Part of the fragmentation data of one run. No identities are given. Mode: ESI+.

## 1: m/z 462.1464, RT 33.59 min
402.4519 : 0.03; 427.3374 : 0.04; 443.5435 : 0.08; 445.1032 : 1.00

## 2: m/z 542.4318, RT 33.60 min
123.1165 : 0.27; 124.1198 : 0.16; 284.2655 : 0.05; 285.2689 : 0.03; 301.2913 : 0.03; 340.3201 : 0.35; 341.3233 : 0.65; 342.3262 : 0.63; 368.3423 : 0.03; 542.4295 : 1.00

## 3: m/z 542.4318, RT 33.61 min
123.0632 : 0.03; 283.3221 : 0.03; 284.2794 : 0.07; 301.3338 : 0.04; 340.3773 : 0.49; 341.3679 : 1.00; 342.3616 : 0.75; 507.5012 : 0.03; 524.4700 : 0.06; 525.4531 : 0.08

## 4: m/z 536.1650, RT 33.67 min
149.0445 : 0.47; 167.0550 : 0.16; 221.0836 : 0.09; 223.0628 : 0.10; 281.0504 : 0.57; 299.0610 : 1.00; 341.0172 : 0.08; 344.9753 : 0.21; 359.0276 : 0.15; 415.0353 : 0.43

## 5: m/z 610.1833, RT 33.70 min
149.0443 : 0.17; 221.0834 : 0.26; 239.0939 : 0.16; 281.0501 : 0.13; 285.0087 : 0.29; 299.0608 : 0.22; 355.0686 : 1.00; 400.9833 : 0.11; 415.0352 : 0.10; 418.9941 : 0.08

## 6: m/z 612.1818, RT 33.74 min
149.0444 : 0.29; 221.0835 : 0.30; 239.0941 : 0.21; 285.0088 : 0.35; 287.0058 : 0.25; 299.0608 : 0.22; 301.0583 : 0.16; 355.0688 : 0.65; 356.0693 : 0.39; 357.0664 : 1.00

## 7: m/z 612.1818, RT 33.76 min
221.1087 : 0.04; 283.0796 : 0.04; 355.1108 : 0.52; 356.1195 : 0.36; 357.1104 : 1.00; 373.2597 : 0.06; 579.2751 : 0.10; 593.5792 : 0.04; 594.6466 : 0.13; 595.4883 : 0.12

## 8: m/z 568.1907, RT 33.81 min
371.1212 : 0.53; 505.2964 : 0.13; 507.4654 : 0.20; 508.4082 : 0.27; 509.5721 : 0.17; 510.4983 : 0.10; 519.2238 : 1.00; 549.4844 : 0.22; 550.4781 : 0.72; 551.4536 : 0.51

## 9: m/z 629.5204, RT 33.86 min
363.2726 : 0.02; 431.3348 : 0.18; 461.3320 : 0.02; 475.3971 : 0.07; 487.3963 : 0.02; 500.4025 : 0.02; 517.3952 : 0.35; 543.4593 : 0.10; 614.4958 : 0.02; 629.5193 : 1.00

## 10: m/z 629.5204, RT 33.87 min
431.4629 : 0.18; 461.5189 : 0.05; 475.5098 : 0.06; 487.4565 : 0.08; 517.4540 : 1.00; 518.4625 : 0.06; 543.5941 : 0.18; 599.6376 : 0.04; 611.5793 : 0.06; 612.6197 : 0.03

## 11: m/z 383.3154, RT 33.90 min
95.1073 : 0.11; 97.0416 : 0.17; 109.0850 : 0.14; 123.0557 : 0.19; 137.1526 : 0.15; 249.2769 : 0.16; 267.2513 : 1.00; 295.1793 : 0.13; 323.2943 : 0.36; 365.3118 : 0.82

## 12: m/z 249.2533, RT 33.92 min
118.0918 : 0.26; 132.1077 : 1.00; 231.1858 : 0.10

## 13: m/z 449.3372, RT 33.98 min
123.0764 : 0.04; 151.1882 : 0.04; 375.4083 : 0.04; 389.3196 : 0.20; 391.3848 : 0.07; 403.4684 : 0.04; 413.4928 : 0.08; 431.4197 : 1.00; 432.3233 : 0.11; 433.1795 : 0.07

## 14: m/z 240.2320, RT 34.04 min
100.0650 : 0.23; 141.1619 : 0.06; 152.1455 : 0.04; 164.1913 : 0.09; 180.1482 : 0.11; 181.1195 : 1.00; 182.1347 : 0.04; 198.2395 : 0.04; 222.1703 : 0.15; 223.2520 : 0.17

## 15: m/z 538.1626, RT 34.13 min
104.1067 : 0.42; 149.0444 : 0.67; 281.0502 : 0.51; 282.0506 : 0.24; 283.0473 : 0.54; 299.0606 : 0.82; 300.0612 : 0.41; 301.0580 : 1.00; 417.0333 : 0.92; 478.8638 : 0.27

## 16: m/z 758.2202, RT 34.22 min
149.0444 : 0.31; 184.0727 : 1.00; 221.0836 : 0.15; 225.0422 : 0.13; 281.0502 : 0.28; 299.0607 : 0.49; 341.0164 : 0.15; 355.0688 : 0.19; 359.0274 : 0.36; 415.0352 : 0.23

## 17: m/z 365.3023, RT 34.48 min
207.2032 : 0.05; 221.2634 : 0.05; 235.1981 : 0.04; 239.2126 : 0.06; 289.3179 : 0.06; 305.3047 : 0.09; 307.3361 : 0.11; 329.4052 : 0.20; 347.3567 : 1.00; 348.3958 : 0.06

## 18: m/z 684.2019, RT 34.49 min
149.0444 : 0.47; 167.0549 : 0.16; 221.0835 : 0.40; 225.0421 : 0.37; 239.0941 : 0.22; 285.0087 : 0.34; 299.0610 : 0.21; 341.0165 : 0.50; 355.0685 : 0.30; 359.0274 : 1.00

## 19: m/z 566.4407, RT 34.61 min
369.4113 : 0.45; 503.4780 : 0.12; 506.3870 : 0.20; 507.1109 : 0.30; 508.6607 : 0.18; 520.5062 : 0.10; 530.4471 : 0.12; 531.4344 : 0.22; 548.4103 : 0.98; 549.4999 : 1.00

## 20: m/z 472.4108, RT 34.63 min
267.2055 : 0.12; 387.2614 : 0.21; 412.1808 : 0.12; 413.2110 : 0.12; 414.3270 : 0.13; 417.2753 : 0.23; 436.4287 : 0.08; 437.3221 : 0.21; 454.3404 : 0.81; 455.4160 : 1.00

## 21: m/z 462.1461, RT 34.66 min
101.9691 : 0.44; 109.1003 : 0.60; 115.0749 : 0.50; 138.9630 : 0.41; 359.0268 : 1.00; 397.3707 : 0.42; 408.8787 : 0.44; 443.3157 : 0.44; 444.3821 : 0.54; 455.3733 : 0.38

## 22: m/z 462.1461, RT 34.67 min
427.3817 : 0.03; 443.4375 : 0.14; 445.0447 : 1.00; 445.7666 : 0.04

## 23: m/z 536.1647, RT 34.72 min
149.0444 : 0.49; 167.0549 : 0.15; 221.0835 : 0.11; 223.0628 : 0.11; 281.0503 : 0.59; 299.0608 : 1.00; 341.0169 : 0.08; 344.9751 : 0.22; 359.0274 : 0.16; 415.0352 : 0.46

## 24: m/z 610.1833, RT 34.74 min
149.0445 : 0.16; 221.0836 : 0.25; 239.0941 : 0.17; 281.0504 : 0.13; 285.0090 : 0.29; 299.0610 : 0.22; 355.0690 : 1.00; 400.9837 : 0.11; 415.0351 : 0.09; 418.9942 : 0.07

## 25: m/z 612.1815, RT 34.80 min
149.0444 : 0.24; 221.0835 : 0.28; 239.0939 : 0.20; 285.0088 : 0.25; 287.0060 : 0.18; 299.0608 : 0.21; 301.0577 : 0.15; 355.0687 : 0.60; 356.0694 : 0.37; 357.0663 : 1.00

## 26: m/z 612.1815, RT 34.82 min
221.1660 : 0.05; 281.1248 : 0.07; 355.1100 : 0.63; 356.1088 : 0.43; 357.0987 : 1.00; 373.1361 : 0.04; 556.5919 : 0.04; 579.2134 : 0.07; 594.5340 : 0.09; 595.5062 : 0.11

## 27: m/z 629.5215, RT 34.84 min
363.2730 : 0.02; 431.3355 : 0.20; 461.3335 : 0.03; 475.3977 : 0.08; 487.3977 : 0.03; 517.3959 : 0.37; 543.4597 : 0.08; 614.4963 : 0.02; 629.5201 : 1.00

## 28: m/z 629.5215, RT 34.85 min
364.3783 : 0.03; 431.4465 : 0.21; 461.4518 : 0.05; 475.5210 : 0.05; 487.5160 : 0.08; 517.4977 : 1.00; 518.2892 : 0.06; 543.5674 : 0.15

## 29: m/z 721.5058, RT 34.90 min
111.8612 : 0.06; 184.0725 : 1.00; 185.0769 : 0.09; 199.9858 : 0.06; 326.0372 : 0.06; 437.2001 : 0.10; 456.7868 : 0.06; 465.2204 : 0.07; 594.6083 : 0.08; 646.2607 : 0.07

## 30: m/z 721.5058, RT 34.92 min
184.1594 : 0.18; 571.4938 : 1.00; 647.5341 : 0.17; 661.6813 : 0.48; 662.7299 : 0.16; 663.6356 : 0.31; 685.4623 : 0.22; 702.7517 : 0.17; 703.5983 : 0.47; 704.5272 : 0.28

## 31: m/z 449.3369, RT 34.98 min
123.1539 : 0.09; 389.2884 : 0.16; 391.3966 : 0.14; 403.4404 : 0.09; 405.3230 : 0.10; 413.4718 : 0.18; 419.4842 : 0.08; 430.7399 : 0.15; 431.3983 : 1.00; 432.4140 : 0.15

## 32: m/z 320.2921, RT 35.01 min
133.1117 : 0.14; 157.1564 : 0.18; 165.9930 : 0.15; 193.1439 : 0.37; 260.1965 : 0.28; 261.2569 : 0.18; 263.1366 : 0.12; 301.3118 : 0.29; 302.2469 : 1.00; 303.1465 : 0.88

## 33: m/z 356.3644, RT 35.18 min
225.1107 : 0.08; 268.1149 : 0.25; 269.0263 : 0.10; 295.2942 : 0.09; 296.2780 : 0.19; 300.2545 : 0.08; 310.3679 : 0.07; 311.3543 : 0.09; 338.2986 : 0.87; 339.2956 : 1.00

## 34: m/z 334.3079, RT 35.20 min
99.0788 : 0.18; 113.0760 : 0.11; 123.1257 : 0.12; 149.1192 : 0.14; 169.1971 : 0.20; 257.2057 : 0.12; 276.2021 : 0.13; 299.1964 : 0.14; 316.2563 : 1.00; 317.1617 : 0.71

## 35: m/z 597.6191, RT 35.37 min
251.1644 : 0.13; 299.3320 : 0.54; 300.3409 : 0.36; 341.2749 : 0.09; 475.4946 : 0.07; 487.3971 : 0.20; 489.4693 : 0.24; 505.3911 : 0.36; 579.4987 : 1.00; 580.5595 : 0.42

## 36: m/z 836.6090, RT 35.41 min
227.2087 : 1.00; 487.4384 : 0.05; 651.6975 : 0.11; 749.6576 : 0.05; 818.5168 : 0.04; 819.6854 : 0.26

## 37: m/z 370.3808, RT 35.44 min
129.0092 : 0.14; 147.0324 : 0.10; 241.1564 : 0.21; 259.1797 : 0.55; 297.2840 : 0.04; 315.3157 : 0.07; 335.4004 : 0.06; 336.3834 : 0.04; 353.3527 : 0.41; 355.0448 : 1.00

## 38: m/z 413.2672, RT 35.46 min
255.2544 : 0.25; 269.2712 : 0.23; 301.1175 : 0.87; 302.1433 : 0.16; 353.3522 : 0.26; 357.2996 : 0.25; 366.4489 : 0.42; 367.3560 : 0.16; 395.3647 : 1.00; 396.3299 : 0.32

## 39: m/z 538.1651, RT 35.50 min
149.0444 : 0.68; 167.0548 : 0.20; 281.0502 : 0.51; 282.0504 : 0.25; 283.0475 : 0.60; 299.0607 : 0.85; 300.0611 : 0.38; 301.0579 : 1.00; 361.0248 : 0.21; 417.0335 : 0.95

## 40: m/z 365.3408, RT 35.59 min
95.0854 : 0.55; 109.1009 : 0.76; 113.0595 : 1.00; 123.0801 : 0.36; 123.1165 : 0.91; 137.0956 : 0.39; 137.1320 : 0.71; 151.1475 : 0.60; 155.1061 : 0.33; 365.3369 : 0.61

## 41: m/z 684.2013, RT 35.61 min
149.0444 : 0.44; 167.0549 : 0.13; 221.0836 : 0.33; 225.0421 : 0.40; 239.0941 : 0.22; 285.0089 : 0.36; 299.0607 : 0.22; 341.0168 : 0.48; 355.0687 : 0.31; 359.0275 : 1.00

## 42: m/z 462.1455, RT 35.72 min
95.0851 : 0.57; 109.1008 : 1.00; 111.0798 : 0.47; 119.0153 : 0.61; 123.1169 : 0.56; 167.0615 : 0.49; 359.0287 : 0.85; 443.3951 : 0.50; 444.3860 : 0.81; 446.3660 : 0.51

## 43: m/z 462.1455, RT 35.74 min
427.3058 : 0.04; 443.4946 : 0.14; 444.4166 : 0.19; 445.2089 : 1.00

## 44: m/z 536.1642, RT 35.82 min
149.0444 : 0.47; 167.0549 : 0.15; 221.0834 : 0.10; 223.0628 : 0.10; 281.0503 : 0.57; 299.0609 : 1.00; 341.0168 : 0.08; 344.9753 : 0.21; 359.0275 : 0.15; 415.0352 : 0.45

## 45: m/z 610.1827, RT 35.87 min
149.0443 : 0.26; 221.0834 : 0.32; 222.0838 : 0.15; 239.0938 : 0.21; 285.0087 : 0.37; 286.0087 : 0.26; 299.0607 : 0.22; 300.0612 : 0.18; 355.0685 : 0.73; 356.0691 : 1.00

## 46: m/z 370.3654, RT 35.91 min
314.3684 : 0.22; 334.4075 : 0.06; 335.3541 : 0.04; 352.3816 : 1.00; 353.2263 : 0.10

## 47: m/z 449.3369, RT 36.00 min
361.2595 : 0.09; 371.3670 : 0.10; 389.4665 : 0.21; 391.1902 : 0.27; 393.3022 : 0.09; 413.4801 : 0.18; 419.4376 : 0.37; 431.3777 : 1.00; 432.2092 : 0.19; 433.1881 : 0.14

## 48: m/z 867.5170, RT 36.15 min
255.2797 : 0.17; 311.3860 : 0.13; 385.3367 : 1.00; 621.5978 : 0.13; 695.7621 : 0.27; 782.6206 : 0.76; 807.4960 : 0.20; 823.6453 : 0.16; 832.1300 : 0.21; 849.7476 : 0.80

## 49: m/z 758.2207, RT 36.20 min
149.0444 : 0.34; 184.0727 : 1.00; 221.0833 : 0.18; 225.0421 : 0.17; 281.0503 : 0.28; 299.0609 : 0.49; 341.0166 : 0.19; 355.0688 : 0.18; 359.0276 : 0.36; 415.0350 : 0.21

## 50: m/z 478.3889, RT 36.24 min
297.2191 : 0.08; 300.3665 : 1.00; 349.2754 : 0.09; 418.3494 : 0.12; 419.3314 : 0.07; 420.3903 : 0.11; 443.4757 : 0.07; 459.6705 : 0.18; 460.4955 : 0.86; 461.3520 : 0.59

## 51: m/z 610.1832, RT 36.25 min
149.0444 : 0.16; 221.0835 : 0.23; 239.0940 : 0.17; 281.0504 : 0.12; 285.0088 : 0.28; 299.0609 : 0.22; 355.0687 : 1.00; 400.9835 : 0.11; 415.0350 : 0.10; 418.9942 : 0.08

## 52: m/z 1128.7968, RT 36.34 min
227.1719 : 0.08; 255.2605 : 1.00; 255.9756 : 0.04; 299.2944 : 0.11; 387.4279 : 0.06; 531.6276 : 0.06; 557.5508 : 0.04; 1012.8611 : 0.03; 1017.7925 : 0.05; 1112.0042 : 0.38

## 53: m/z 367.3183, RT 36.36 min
123.1640 : 0.07; 149.0693 : 0.07; 191.1617 : 0.10; 233.2017 : 0.08; 283.3031 : 0.07; 307.2594 : 0.09; 309.2318 : 0.13; 311.3234 : 0.08; 331.3935 : 0.31; 349.3327 : 1.00

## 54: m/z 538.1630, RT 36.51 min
149.0443 : 0.84; 167.0547 : 0.24; 281.0502 : 0.49; 282.0509 : 0.23; 283.0475 : 0.55; 299.0607 : 0.93; 300.0609 : 0.45; 301.0578 : 1.00; 346.9728 : 0.32; 417.0332 : 0.82

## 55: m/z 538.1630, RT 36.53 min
281.0394 : 0.08; 282.0696 : 0.03; 283.0559 : 0.09; 505.1539 : 0.35; 519.5638 : 0.03; 521.1198 : 1.00; 521.7768 : 0.04

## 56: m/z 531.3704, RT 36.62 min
457.3805 : 0.15; 471.2555 : 0.21; 473.3682 : 0.23; 475.4293 : 0.23; 485.4773 : 0.20; 486.4929 : 0.11; 495.4239 : 0.14; 499.5202 : 0.11; 512.5666 : 0.17; 513.4487 : 1.00

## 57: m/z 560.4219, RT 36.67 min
442.4275 : 0.13; 473.4417 : 0.60; 484.3753 : 0.12; 502.4946 : 0.21; 504.3943 : 0.13; 525.4543 : 0.20; 541.6399 : 0.13; 542.5286 : 1.00; 543.5268 : 0.78; 551.9705 : 0.15

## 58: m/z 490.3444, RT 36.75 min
402.3080 : 0.14; 405.3120 : 0.17; 414.4485 : 0.10; 430.3726 : 0.25; 431.3889 : 0.15; 454.5554 : 0.10; 455.3274 : 0.29; 472.3611 : 0.81; 473.3856 : 1.00; 481.8416 : 0.18

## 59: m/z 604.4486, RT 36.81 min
132.0453 : 0.82; 519.3075 : 0.15; 543.8652 : 0.15; 544.9695 : 0.25; 546.4420 : 0.33; 557.4286 : 0.09; 569.3358 : 0.13; 585.6860 : 0.15; 586.5793 : 0.77; 587.4783 : 1.00

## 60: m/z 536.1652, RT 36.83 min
149.0444 : 0.48; 167.0549 : 0.15; 221.0835 : 0.09; 223.0629 : 0.10; 281.0504 : 0.58; 299.0609 : 1.00; 341.0169 : 0.08; 344.9753 : 0.20; 359.0275 : 0.16; 415.0352 : 0.46

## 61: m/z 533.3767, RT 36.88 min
445.4548 : 0.06; 459.1946 : 0.07; 473.4232 : 0.43; 474.3505 : 1.00; 475.4445 : 0.16; 497.5530 : 0.07; 514.7229 : 0.07; 515.5331 : 0.52; 516.6184 : 0.12; 525.0208 : 0.13

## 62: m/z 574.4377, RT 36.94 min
283.2945 : 0.19; 473.4352 : 0.52; 489.3054 : 0.37; 514.3732 : 0.28; 515.4259 : 0.26; 516.4258 : 0.76; 539.6724 : 0.20; 555.6309 : 0.22; 556.5582 : 1.00; 557.5161 : 0.43

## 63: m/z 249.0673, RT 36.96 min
118.0714 : 0.27; 132.0955 : 1.00; 191.1898 : 0.03; 231.1779 : 0.18

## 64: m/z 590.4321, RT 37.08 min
529.9144 : 0.03; 530.6207 : 0.04; 555.5134 : 0.04; 572.5283 : 0.25; 573.4491 : 1.00

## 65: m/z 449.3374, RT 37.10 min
123.1424 : 0.06; 309.3464 : 0.06; 389.2941 : 0.09; 391.3052 : 0.12; 393.3388 : 0.10; 413.2688 : 0.15; 417.3549 : 0.07; 431.4238 : 1.00; 432.3653 : 0.11; 433.2952 : 0.05

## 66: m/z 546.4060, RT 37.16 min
473.3594 : 0.48; 486.2686 : 0.06; 488.4511 : 0.05; 490.3542 : 0.05; 511.2794 : 0.10; 527.8073 : 0.06; 528.7134 : 0.26; 529.4791 : 1.00; 537.4607 : 0.03; 538.1872 : 0.06

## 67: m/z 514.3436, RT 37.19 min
402.2598 : 0.14; 458.3543 : 1.00; 497.4631 : 0.07

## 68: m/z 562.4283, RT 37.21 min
467.2460 : 0.49; 475.4071 : 0.15; 477.3656 : 0.17; 486.0681 : 0.09; 502.5288 : 0.12; 503.5876 : 0.09; 518.4521 : 0.11; 527.4336 : 0.11; 544.4116 : 1.00; 545.4521 : 0.48

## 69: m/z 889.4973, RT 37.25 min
487.2745 : 0.13; 505.2909 : 1.00; 871.6954 : 0.48

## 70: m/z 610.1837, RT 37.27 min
149.0444 : 0.17; 221.0835 : 0.26; 239.0940 : 0.17; 281.0503 : 0.13; 285.0088 : 0.29; 299.0608 : 0.22; 355.0688 : 1.00; 400.9835 : 0.10; 415.0352 : 0.10; 418.9938 : 0.07

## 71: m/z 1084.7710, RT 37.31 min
227.1811 : 0.49; 255.2059 : 1.00; 359.3417 : 0.05; 387.2975 : 0.04; 515.5448 : 0.06; 531.2958 : 0.03; 1067.9286 : 0.21

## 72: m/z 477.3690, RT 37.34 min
389.4243 : 0.06; 403.3117 : 0.06; 417.4261 : 0.10; 419.4649 : 0.10; 420.4749 : 0.07; 421.3398 : 0.17; 441.4269 : 0.08; 442.2689 : 0.06; 459.4984 : 1.00; 460.3878 : 0.42

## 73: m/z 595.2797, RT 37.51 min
239.2670 : 0.22; 322.0085 : 0.16; 445.1144 : 0.04; 535.4444 : 0.08; 537.4556 : 0.06; 559.5621 : 0.04; 576.9355 : 0.14; 578.1539 : 1.00

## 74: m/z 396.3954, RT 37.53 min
225.2138 : 0.07; 309.2524 : 0.07; 311.2752 : 0.08; 323.3668 : 0.09; 337.3706 : 0.11; 338.3714 : 0.09; 361.3134 : 0.08; 368.4303 : 0.17; 378.3466 : 1.00; 379.3792 : 0.44

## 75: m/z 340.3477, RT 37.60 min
269.3017 : 0.03; 270.3092 : 0.03; 282.3189 : 0.04; 304.3636 : 0.26; 305.3815 : 0.51; 322.3816 : 0.47; 323.3842 : 1.00

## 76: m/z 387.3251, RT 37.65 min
181.1442 : 0.03; 201.1926 : 1.00; 202.1811 : 0.04; 219.1777 : 0.09; 255.1710 : 0.06; 303.1937 : 0.04; 327.3469 : 0.06; 331.2095 : 0.12; 369.3727 : 0.29; 370.3127 : 0.16

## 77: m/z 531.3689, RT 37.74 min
362.9435 : 0.08; 403.3391 : 0.09; 455.3364 : 0.09; 459.3813 : 0.14; 471.3974 : 0.24; 473.4507 : 0.21; 475.4621 : 0.30; 499.5441 : 0.07; 513.4662 : 1.00; 514.4542 : 0.17

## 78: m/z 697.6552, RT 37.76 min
521.1432 : 0.12; 577.6403 : 0.17; 599.6989 : 1.00; 600.7715 : 0.17; 637.7161 : 0.22; 638.6142 : 0.19; 639.6604 : 0.17; 679.5528 : 0.51; 680.5533 : 0.57; 681.7001 : 0.16

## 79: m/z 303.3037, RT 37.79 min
121.0752 : 0.42; 135.0482 : 1.00; 149.0797 : 0.88; 163.1271 : 0.80; 177.0889 : 0.55; 191.2238 : 0.56; 205.2549 : 0.40; 219.1715 : 0.51; 233.2144 : 0.53; 247.2718 : 0.48

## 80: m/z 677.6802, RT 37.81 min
322.3906 : 0.04; 338.3856 : 0.49; 339.3799 : 1.00; 340.4018 : 0.44; 659.6039 : 0.12; 661.6324 : 0.06

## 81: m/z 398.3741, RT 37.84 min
199.0988 : 0.13; 299.1856 : 0.68; 338.4151 : 0.91; 340.1888 : 0.21; 352.4072 : 0.27; 356.4238 : 0.21; 363.2976 : 0.13; 366.4440 : 0.20; 380.3549 : 1.00; 381.2769 : 0.73

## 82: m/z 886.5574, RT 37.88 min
309.3297 : 0.09; 485.2785 : 0.39; 509.2552 : 1.00; 520.1906 : 0.09; 799.7080 : 0.17; 827.7562 : 0.18; 849.9133 : 0.09; 851.8015 : 0.12; 868.6711 : 0.40; 869.5674 : 0.41

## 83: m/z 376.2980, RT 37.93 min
113.0096 : 0.10; 157.0359 : 0.24; 313.1802 : 0.13; 316.2191 : 0.25; 318.1467 : 0.12; 321.2059 : 0.21; 340.2159 : 0.14; 341.1681 : 0.32; 358.3428 : 0.81; 359.2333 : 1.00

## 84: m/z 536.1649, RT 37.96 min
149.0443 : 0.49; 167.0548 : 0.14; 221.0834 : 0.11; 223.0626 : 0.10; 281.0502 : 0.59; 299.0607 : 1.00; 341.0165 : 0.08; 344.9751 : 0.22; 359.0271 : 0.16; 415.0350 : 0.45

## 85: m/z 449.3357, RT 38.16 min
291.2989 : 0.06; 373.3294 : 0.07; 389.2713 : 0.10; 391.3305 : 0.08; 393.3203 : 0.09; 405.3279 : 0.06; 419.4859 : 0.14; 431.3774 : 1.00; 432.3537 : 0.27; 433.2674 : 0.14

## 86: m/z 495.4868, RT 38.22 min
309.3027 : 0.14; 407.3736 : 0.06; 421.4315 : 0.08; 435.2578 : 0.24; 436.2216 : 0.16; 437.3014 : 0.23; 439.2620 : 0.10; 459.4549 : 0.13; 477.3671 : 1.00; 478.5559 : 0.69

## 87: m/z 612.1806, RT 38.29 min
149.0442 : 0.28; 221.0834 : 0.35; 239.0939 : 0.20; 285.0086 : 0.34; 287.0057 : 0.25; 299.0609 : 0.21; 301.0580 : 0.18; 355.0686 : 0.63; 356.0691 : 0.39; 357.0664 : 1.00

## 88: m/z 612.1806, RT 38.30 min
221.1789 : 0.04; 283.1271 : 0.04; 355.1069 : 0.57; 356.1334 : 0.36; 357.1201 : 1.00; 371.2253 : 0.05; 373.2480 : 0.06; 579.1450 : 0.11; 594.5321 : 0.09; 595.4994 : 0.13

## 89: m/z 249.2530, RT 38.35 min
118.0712 : 0.26; 132.0729 : 1.00; 231.1595 : 0.10

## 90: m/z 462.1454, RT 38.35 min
95.0852 : 0.73; 106.8987 : 0.49; 109.1015 : 0.53; 121.1011 : 0.47; 123.1169 : 0.52; 149.0448 : 0.53; 269.7990 : 0.42; 341.0137 : 0.59; 359.0265 : 1.00; 444.3817 : 0.49

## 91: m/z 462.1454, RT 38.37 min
401.9186 : 0.04; 427.3330 : 0.03; 443.4228 : 0.11; 445.0735 : 1.00

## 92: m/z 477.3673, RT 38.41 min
329.3048 : 0.05; 393.4599 : 0.05; 403.2816 : 0.10; 417.4607 : 0.09; 419.3665 : 0.12; 421.3553 : 0.09; 431.4762 : 0.04; 445.4644 : 0.09; 459.4846 : 1.00; 460.3589 : 0.47

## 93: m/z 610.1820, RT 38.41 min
149.0444 : 0.16; 221.0835 : 0.25; 239.0939 : 0.16; 281.0503 : 0.12; 285.0087 : 0.29; 299.0608 : 0.21; 355.0686 : 1.00; 400.9834 : 0.11; 415.0351 : 0.10; 418.9938 : 0.07

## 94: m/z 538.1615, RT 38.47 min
149.0443 : 0.98; 151.0410 : 0.29; 167.0548 : 0.26; 281.0501 : 0.51; 283.0473 : 0.55; 299.0608 : 0.81; 300.0611 : 0.35; 301.0579 : 1.00; 346.9727 : 0.45; 417.0334 : 0.32

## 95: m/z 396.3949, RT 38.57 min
312.3552 : 0.07; 323.3405 : 1.00; 334.3840 : 0.05; 337.2905 : 0.17; 354.3833 : 0.48; 360.4054 : 0.10; 366.3887 : 0.06; 368.3634 : 0.08; 378.3474 : 0.61; 379.3570 : 0.28

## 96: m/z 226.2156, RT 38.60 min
100.1394 : 0.22; 150.1154 : 0.26; 166.1318 : 0.53; 167.1581 : 1.00; 168.1292 : 0.08; 180.2267 : 0.06; 191.1909 : 0.04; 192.1634 : 0.05; 208.2097 : 0.27; 209.1540 : 0.20

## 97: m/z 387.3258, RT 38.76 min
173.1323 : 0.05; 201.1098 : 0.76; 219.2045 : 0.08; 255.1158 : 0.04; 331.1913 : 0.07; 369.3522 : 1.00; 370.4147 : 0.07

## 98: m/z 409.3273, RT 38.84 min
123.1026 : 0.05; 151.1494 : 0.08; 165.1518 : 0.05; 225.2022 : 0.06; 349.2693 : 0.11; 363.3322 : 0.05; 373.4623 : 0.13; 390.4727 : 0.09; 391.4339 : 1.00; 392.3139 : 0.08

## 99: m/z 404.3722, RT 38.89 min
151.0698 : 0.09; 287.2985 : 0.07; 329.2331 : 0.10; 330.1222 : 0.15; 344.3440 : 0.09; 346.3105 : 0.07; 361.2990 : 0.07; 369.2160 : 0.08; 386.3369 : 0.44; 387.2569 : 1.00

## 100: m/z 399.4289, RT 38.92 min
101.0595 : 0.43; 101.0960 : 0.22; 111.0437 : 0.90; 129.0542 : 0.63; 199.0722 : 1.00; 213.0536 : 0.15; 231.1734 : 0.23; 267.1191 : 0.23; 299.1601 : 0.19; 381.3907 : 0.53

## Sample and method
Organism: Homo sapiens
Mass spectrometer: LTQ Orbitrap Velos
Material: primary lung fibroblasts
Method: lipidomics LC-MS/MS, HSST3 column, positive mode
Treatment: icMERS-CoV infection
Time: 48 h
Data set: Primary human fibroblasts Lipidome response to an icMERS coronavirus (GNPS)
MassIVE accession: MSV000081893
